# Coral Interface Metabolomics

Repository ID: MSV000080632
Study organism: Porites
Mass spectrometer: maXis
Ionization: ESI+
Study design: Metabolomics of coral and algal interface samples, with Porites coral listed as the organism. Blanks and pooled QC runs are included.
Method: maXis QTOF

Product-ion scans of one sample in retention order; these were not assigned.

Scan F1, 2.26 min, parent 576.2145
104.1118:17 128.0256:10 133.0470:12 135.0328:12 152.0570:100 153.0539:22 154.0392:12 256.9790:11 310.9221:12 318.8423:12 335.7532:10 362.9531:12 373.1928:13 502.7753:10

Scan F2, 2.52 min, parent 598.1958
152.0587:27 174.0386:50 194.9900:13 226.0885:12 271.1525:13 301.0924:17 333.1141:13 334.1204:14 365.4459:14 389.1511:14 428.2709:13 447.1471:100 554.2180:13 598.2006:38

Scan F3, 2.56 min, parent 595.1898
152.0567:65 174.0350:43 213.1599:31 250.0193:28 276.1474:31 298.0797:32 305.0519:41 305.0891:30 381.1185:29 444.1617:46 447.1447:100 452.1504:28 528.1171:49 592.2593:28

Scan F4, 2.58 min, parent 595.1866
132.0948:52 133.0492:53 147.0671:52 152.0529:52 153.0536:55 174.0363:61 239.0374:52 239.0712:54 263.0416:90 333.1286:67 371.1064:61 447.1417:100 452.1246:60 538.2078:58

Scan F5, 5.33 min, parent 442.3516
91.0547:32 109.1033:35 204.9175:42 242.7463:37 311.0556:33 311.1257:33 315.0123:35 326.1415:34 340.9971:37 387.1772:31 399.1690:100 401.1854:31 421.0978:31 439.7503:31

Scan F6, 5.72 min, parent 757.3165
80.9494:10 97.0301:11 193.2426:13 219.0190:15 332.9078:13 429.1274:10 533.2693:12 607.1906:14 609.1760:11 699.3539:100 700.3617:42 701.3644:13 702.0128:10 715.3113:11

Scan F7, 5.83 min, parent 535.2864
119.0482:8 151.0101:8 161.1261:12 211.1683:9 225.0707:9 239.2011:9 266.8655:8 340.8765:9 373.0632:11 395.9140:9 432.1804:11 493.0094:9 524.6954:8 535.2883:100

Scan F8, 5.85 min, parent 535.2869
104.1060:27 109.0992:11 140.0738:10 186.0460:10 198.0780:14 199.1117:10 211.0973:14 319.1896:10 364.8194:10 369.1721:10 417.1913:10 491.1835:10 533.2668:19 535.2885:100

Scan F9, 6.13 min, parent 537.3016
122.1016:10 159.1234:8 161.0500:9 195.0315:9 230.8809:9 262.2317:10 343.2176:9 364.2380:8 367.1870:9 375.2463:8 376.2443:8 405.1306:11 435.2677:9 537.3008:100

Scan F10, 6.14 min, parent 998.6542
104.1063:15 163.0745:8 231.0863:10 426.3638:8 525.2800:43 526.2343:9 526.2846:18 531.2496:14 584.3564:100 585.3570:35 590.3212:36 606.2919:11 642.3246:8 702.4012:9

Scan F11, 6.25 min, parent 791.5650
281.9127:9 389.2655:100 390.2725:61 391.2706:17 405.2341:19 405.2607:19 407.2778:74 407.3425:10 408.2794:40 409.2703:10 411.2462:35 441.2577:9 518.3222:9 739.3732:12

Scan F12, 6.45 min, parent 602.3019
98.9544:43 127.0290:52 155.0128:40 198.0469:37 295.1837:35 296.9396:48 299.1932:38 390.9883:41 411.2555:35 425.2639:100 426.2736:38 467.2780:48 568.2891:41 602.3087:94

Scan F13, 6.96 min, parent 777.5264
269.7245:5 293.2932:6 389.2642:13 390.2631:6 393.2374:79 394.2377:25 407.2180:5 407.2479:6 408.2888:9 409.2210:7 410.2293:5 411.2476:100 412.2533:28 554.1818:6

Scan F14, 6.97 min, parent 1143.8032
389.2651:7 393.2416:8 406.2340:4 411.2487:100 412.2518:40 413.2575:7 736.4983:5 777.5233:14 778.5254:10 779.5406:4

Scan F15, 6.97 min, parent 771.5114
219.0694:8 319.1859:12 341.2677:26 371.2563:11 387.1351:10 387.2200:39 388.2557:9 389.2632:18 403.1977:13 403.2814:37 405.2345:100 406.2390:26 412.2369:9 423.2455:9

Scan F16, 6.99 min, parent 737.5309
197.2340:11 236.1468:12 273.9653:12 290.9960:12 304.0177:11 331.2198:13 371.1683:15 371.2552:100 372.2543:26 389.2655:76 390.2664:24 401.2635:11 419.3460:12 578.2039:12

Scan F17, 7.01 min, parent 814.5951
294.3168:7 295.3148:7 349.2733:100 350.2765:31 350.3239:8 351.2805:17 445.2689:6 447.3103:9 448.3167:6 466.3266:25 467.3257:13 488.3103:13 489.3150:7 619.2550:6

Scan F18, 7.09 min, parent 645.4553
104.1078:100 138.0927:45 163.1458:49 192.0781:46 251.1524:39 302.1832:42 316.1636:51 321.2027:46 369.2126:42 371.1638:49 371.1784:40 470.4921:42 583.1565:46 645.4460:77

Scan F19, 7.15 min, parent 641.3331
239.1195:21 414.2164:22 432.2286:100 433.2332:40 497.2884:34 507.2843:19 511.2615:17 532.2797:17 581.3108:16 582.3221:17 600.3187:18 623.3258:25 624.3246:31 641.3327:73

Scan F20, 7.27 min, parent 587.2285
80.9511:17 282.0958:13 327.2304:16 375.2430:13 455.2349:14 481.2007:15 482.2065:19 483.2259:16 511.2115:17 527.2179:21 530.4205:12 541.2431:12 544.2286:15 587.2305:100

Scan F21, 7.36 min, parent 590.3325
86.0936:9 104.1084:16 105.1062:9 140.0690:9 157.0217:10 260.9620:8 266.0216:11 271.1166:10 280.0827:11 349.3178:9 473.3006:100 474.3055:28 530.3491:8 532.3732:39

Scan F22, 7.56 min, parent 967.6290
281.1884:9 335.3132:9 337.1046:37 337.2709:100 338.1082:25 338.2780:26 340.8396:9 513.2858:11 528.8560:11 553.2548:9 599.2130:8 648.1529:8 653.3444:37 654.3494:17

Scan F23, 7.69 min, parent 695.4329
212.1165:6 229.1145:6 352.2216:10 366.8685:8 367.1936:100 367.2666:7 368.1997:19 368.2977:6 369.1978:10 373.2004:7 374.2138:7 385.1988:8 465.3192:7 693.4167:7

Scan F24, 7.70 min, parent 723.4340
93.0691:8 181.0960:7 261.7145:10 266.1129:8 295.1093:7 337.1064:17 355.2283:7 373.2112:100 374.2179:24 375.2177:17 383.2570:7 389.2383:7 483.2466:7 530.3115:8

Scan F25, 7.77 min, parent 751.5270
327.2292:100 328.2329:28 343.1890:4 426.3058:4 447.2869:17 448.2931:7 449.3027:3 465.2991:10 466.3020:4

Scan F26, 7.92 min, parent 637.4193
134.1084:10 247.2044:11 255.1211:12 295.1602:20 385.2758:13 404.2843:10 474.2024:11 497.2941:16 527.2056:10 546.3735:11 559.2307:17 561.2354:18 587.2490:12 637.4204:100

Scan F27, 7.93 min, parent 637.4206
105.0696:9 207.1377:10 257.9620:9 313.1667:12 342.1475:11 403.2814:9 404.2894:8 405.2805:9 425.2613:9 493.2874:10 518.6158:8 545.3619:9 559.2239:22 637.4205:100

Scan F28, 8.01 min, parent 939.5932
221.0800:10 233.0184:9 362.0638:10 376.3100:11 396.8710:10 414.3008:9 423.2927:14 424.2869:9 441.2988:13 441.8662:9 481.2918:100 482.2934:35 486.2126:10 499.3085:15

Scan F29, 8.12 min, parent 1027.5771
188.2379:6 218.9221:6 237.0232:6 339.1427:6 339.2902:9 382.7703:6 448.1992:6 458.4033:6 484.9563:6 525.2836:100 526.2877:38 527.2891:17 587.2495:6 656.3370:6

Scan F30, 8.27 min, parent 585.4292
133.0967:52 174.0101:50 179.1004:50 183.1153:54 197.1302:52 215.1496:54 483.2141:100 500.2288:50 511.2112:67 512.2134:57 527.2041:64 527.3018:98 528.3053:60 544.2365:71

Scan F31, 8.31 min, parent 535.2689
97.1062:5 225.1198:5 317.7486:5 435.2527:6 447.2162:7 448.2239:8 454.2944:6 461.2351:5 463.2898:6 506.2322:5 507.2748:15 508.2699:5 533.2512:5 535.2687:100

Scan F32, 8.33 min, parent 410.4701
91.0700:9 97.0673:23 137.1343:9 160.1006:11 186.2290:11 194.1084:12 234.1336:11 242.2903:16 310.1310:8 323.2082:9 331.1509:9 331.2812:9 353.2971:9 410.4716:100

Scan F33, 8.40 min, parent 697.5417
94.9172:8 108.1090:6 138.9117:6 224.0192:6 238.2612:6 253.7774:8 337.0999:20 348.9912:8 349.1881:7 349.2724:100 350.2766:28 381.1891:6 395.3050:6 581.0325:6

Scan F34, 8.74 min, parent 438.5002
97.0613:11 105.0715:10 111.1162:16 112.9972:9 143.9967:9 177.1209:13 179.0654:9 183.1235:10 186.2232:10 198.2176:9 201.1136:9 270.3151:10 271.1917:10 438.5019:100

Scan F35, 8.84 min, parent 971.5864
140.0692:8 200.8576:8 224.0282:8 367.3339:10 409.3882:8 438.3309:8 474.6935:9 489.2500:8 490.2505:9 629.2742:100 629.7332:8 630.2764:59 630.4268:8 631.2777:11

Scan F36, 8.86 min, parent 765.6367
168.0423:7 175.1535:6 175.8988:7 254.0091:6 365.3031:20 367.3177:100 368.3229:18 369.3330:14 388.0042:6 421.3139:9 423.3317:13 439.3059:8 453.2379:10 519.2916:7

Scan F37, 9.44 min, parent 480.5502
126.1032:9 183.0672:8 184.0748:12 184.8837:17 223.0679:8 285.9417:8 293.1804:9 337.1004:22 339.1863:10 363.3021:10 420.9961:9 443.3094:8 465.3194:8 480.5507:100

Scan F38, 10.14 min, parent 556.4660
91.0526:12 96.9221:12 113.0965:11 115.0733:15 151.0120:14 151.1121:12 153.1053:11 237.1448:12 243.9956:12 268.1195:14 281.2628:20 285.0072:12 327.1396:13 556.4696:100

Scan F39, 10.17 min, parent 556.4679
94.0764:9 100.1107:9 109.1032:8 135.0055:7 166.0940:8 194.0307:7 228.9248:8 251.2720:14 262.2512:34 263.2573:24 264.2651:8 280.2601:10 299.0672:8 556.4701:100

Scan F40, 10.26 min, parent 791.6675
132.9304:6 202.2572:6 208.9008:6 266.2001:6 385.3470:8 406.7936:6 407.3260:100 407.4123:6 408.1700:6 408.3322:22 425.1300:6 425.3373:43 426.3435:20 559.5297:6

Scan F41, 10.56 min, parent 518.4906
94.0663:11 135.1185:5 179.0490:6 188.0353:6 234.2194:6 245.2282:8 246.2378:5 250.2499:10 262.2512:100 263.2518:18 279.8357:6 280.2617:17 281.2654:10 518.4905:6

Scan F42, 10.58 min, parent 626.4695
137.0685:5 237.1046:5 249.1110:5 256.8125:5 270.2390:5 335.2534:5 371.2508:9 439.2819:5 558.4824:100 559.4872:42 559.5446:11 559.6153:6 560.4839:13 623.4689:5

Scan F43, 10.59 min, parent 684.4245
109.0634:9 123.0850:11 136.0882:8 152.1228:9 175.0943:9 299.1555:10 351.1950:9 359.2223:9 383.1301:9 393.2898:10 558.4824:100 558.5773:12 559.4839:46 560.4865:11

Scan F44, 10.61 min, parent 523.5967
132.9871:23 133.0844:25 173.1298:29 203.0686:23 206.8965:23 225.1264:24 253.1434:28 270.3203:36 350.9048:25 380.2061:22 450.5023:26 497.8211:22 521.5832:23 523.5998:100

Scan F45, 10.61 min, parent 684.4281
125.0825:15 206.0881:18 334.7043:14 371.1595:18 373.3341:16 405.0858:15 413.1797:18 515.3638:18 558.4847:100 559.4905:53 560.4625:16 560.5070:21 607.3498:14 664.4668:16

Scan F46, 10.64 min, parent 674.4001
168.0851:13 172.1140:12 175.1288:16 264.8614:13 279.0748:12 283.8404:14 289.1667:12 329.1957:15 393.2450:14 471.0041:15 558.4831:100 558.6196:20 559.4862:27 560.5010:17

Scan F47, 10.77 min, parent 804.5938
140.0690:16 144.1138:20 190.0174:17 202.0395:17 232.8881:16 255.0677:17 265.1890:18 308.8544:20 328.8794:19 457.6966:20 524.8496:18 688.5624:18 802.6185:20 804.5901:100

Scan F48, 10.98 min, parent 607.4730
221.0853:31 239.0983:52 281.0563:25 285.0123:59 286.0148:21 299.0614:44 344.9769:26 355.0728:100 356.0691:28 400.9808:23 481.3575:22 521.4035:25 522.4145:24 607.4733:20

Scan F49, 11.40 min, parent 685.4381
165.1714:16 177.0531:15 181.1928:15 206.8959:16 213.0973:17 218.9258:16 256.8187:15 298.2856:17 317.2052:17 341.9833:15 440.2155:15 540.4226:16 553.3646:18 685.4337:100

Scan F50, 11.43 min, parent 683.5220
80.9495:30 173.1177:39 190.0199:38 226.9449:27 246.9429:28 304.9372:27 417.2499:70 495.2657:100 496.2657:35 530.1329:28 551.3275:48 607.3903:67 608.3945:47 664.4628:30

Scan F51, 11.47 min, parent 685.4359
91.0548:13 99.9279:14 191.0327:13 198.8598:29 216.9247:15 233.0218:16 254.8215:15 254.8488:13 289.9322:14 319.2145:17 370.7376:21 401.2516:16 551.8577:13 685.4335:100

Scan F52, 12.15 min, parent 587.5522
87.9784:17 90.9756:18 109.0645:16 158.9652:15 180.9576:17 191.0200:17 197.0843:19 206.9005:22 216.9178:17 235.0605:16 253.9877:22 363.1488:17 389.2123:18 587.5527:100

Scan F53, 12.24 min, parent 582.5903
82.9438:14 151.0166:14 206.8971:14 246.1143:14 254.0444:15 281.2947:27 282.2782:100 283.2778:17 299.3034:42 300.3011:21 387.2188:15 537.5380:19 579.4914:17 580.1385:13

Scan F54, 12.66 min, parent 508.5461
107.9645:14 135.0013:14 147.0209:13 206.8834:14 255.0492:13 256.2666:14 269.0460:14 284.2924:26 291.3527:13 322.9873:14 335.0372:13 437.2082:14 437.2913:13 508.5457:100

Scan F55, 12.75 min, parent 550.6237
80.9528:17 89.0606:21 90.9768:18 117.0671:16 134.0899:20 155.1463:17 156.1433:16 192.0749:17 197.0771:20 206.8968:16 220.9585:16 226.9540:16 260.8105:18 550.6287:100

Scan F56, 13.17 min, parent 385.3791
90.9791:11 110.0692:11 121.0368:11 125.0988:12 138.0650:10 160.0657:11 239.1030:13 257.1074:12 282.1364:10 286.3122:11 324.3258:100 325.3287:29 343.1820:13 383.1949:10
